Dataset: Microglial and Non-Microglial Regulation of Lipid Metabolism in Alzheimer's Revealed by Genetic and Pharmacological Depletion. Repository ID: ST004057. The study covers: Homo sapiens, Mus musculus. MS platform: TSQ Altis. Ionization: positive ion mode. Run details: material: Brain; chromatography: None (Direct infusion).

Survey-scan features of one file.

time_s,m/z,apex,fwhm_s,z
391,615.6,1.9e5,15,-
391,965.1,1.5e5,15,-
391,957.0,1.4e5,8,-
392,626.5,2.2e5,22,-
392,829.2,2.1e5,6,-
392,676.8,2.0e5,6,-
392,697.9,1.3e5,6,-
392,686.0,2.2e5,8,-
392,858.1,2.2e5,8,-
392,660.2,2.1e5,9,-
392,628.9,1.7e5,9,-
393,772.8,2.3e5,18,-
393,889.4,2.2e5,7,-
393,629.6,1.9e5,7,-
393,720.1,1.8e5,16,-
393,973.3,1.5e5,10,-
394,604.9,2.4e5,5,-
394,620.6,2.2e5,28,-
394,654.6,2.2e5,6,-
394,621.4,2.0e5,21,-
394,882.0,1.6e5,5,-
394,908.8,1.5e5,10,-
395,892.9,2.1e5,5,-
395,933.3,2.1e5,12,-
395,897.9,1.7e5,14,-
395,959.9,1.5e5,7,-
396,871.7,2.3e5,29,-
396,633.6,2.2e5,26,-
396,733.0,2.1e5,26,-
396,888.9,2.0e5,11,-
396,634.7,1.9e5,28,-
396,904.5,2.4e5,59,-
396,662.0,2.4e5,12,-
396,671.2,2.2e5,6,-
396,912.9,2.1e5,8,-
396,704.8,2.1e5,8,-
397,616.5,2.0e5,6,-
398,761.1,2.4e5,6,-
398,745.5,2.3e5,6,-
398,925.6,2.3e5,27,-
398,871.0,2.0e5,6,-
398,727.2,1.9e5,7,-
398,643.4,1.8e5,6,-
399,677.7,2.3e5,29,-
399,668.7,1.4e5,12,-
400,646.8,2.2e5,7,-
400,958.6,2.1e5,8,-
400,895.3,2.3e5,7,-
400,962.9,2.2e5,14,-
400,715.5,2.0e5,18,-
400,877.9,1.9e5,3,-
400,960.9,1.8e5,5,-
401,957.3,2.2e5,9,-
401,706.1,1.5e5,4,-
402,995.3,1.7e5,13,-
402,837.0,1.6e5,9,-
403,610.3,2.4e5,14,-
403,675.1,2.3e5,6,-
403,950.8,2.1e5,12,-
403,935.1,2.0e5,10,-
404,704.5,2.2e5,24,-
404,865.1,1.9e5,5,-
404,648.2,1.4e5,15,-
404,884.8,2.3e5,16,-
404,972.9,1.9e5,10,-
405,653.8,2.0e5,9,-
405,697.7,1.5e5,3,-
406,917.2,1.9e5,14,-
406,998.0,1.6e5,4,-
407,627.0,2.3e5,38,-
407,689.2,2.3e5,21,-
407,901.0,2.2e5,18,-
407,729.3,2.0e5,5,-
407,974.3,1.9e5,8,-
407,991.2,1.9e5,7,-
407,971.2,1.6e5,10,-
408,831.1,2.4e5,9,-
408,872.3,2.2e5,10,-
408,705.7,2.1e5,10,-
408,686.0,2.3e5,7,-
408,891.2,1.9e5,6,-
408,923.0,1.8e5,10,-
408,691.8,1.5e5,9,-
408,892.9,1.5e5,5,-
409,896.0,2.3e5,7,-
409,906.0,2.0e5,7,-
410,928.8,2.3e5,13,-
410,719.6,2.1e5,22,-
411,972.4,2.2e5,15,-
411,998.4,2.2e5,20,-
412,991.6,2.2e5,6,-
412,977.8,1.9e5,14,-
412,912.7,2.4e5,6,-
412,965.7,1.5e5,6,-
413,714.2,2.4e5,4,-
413,646.9,2.2e5,5,-
413,611.7,2.1e5,9,-
413,964.1,2.0e5,20,-
413,634.4,1.8e5,16,-
414,622.9,1.8e5,10,-
414,676.0,1.5e5,6,-
415,678.4,2.2e5,19,-
415,926.3,2.0e5,7,-
415,704.0,1.9e5,8,-
416,602.2,2.0e5,6,-
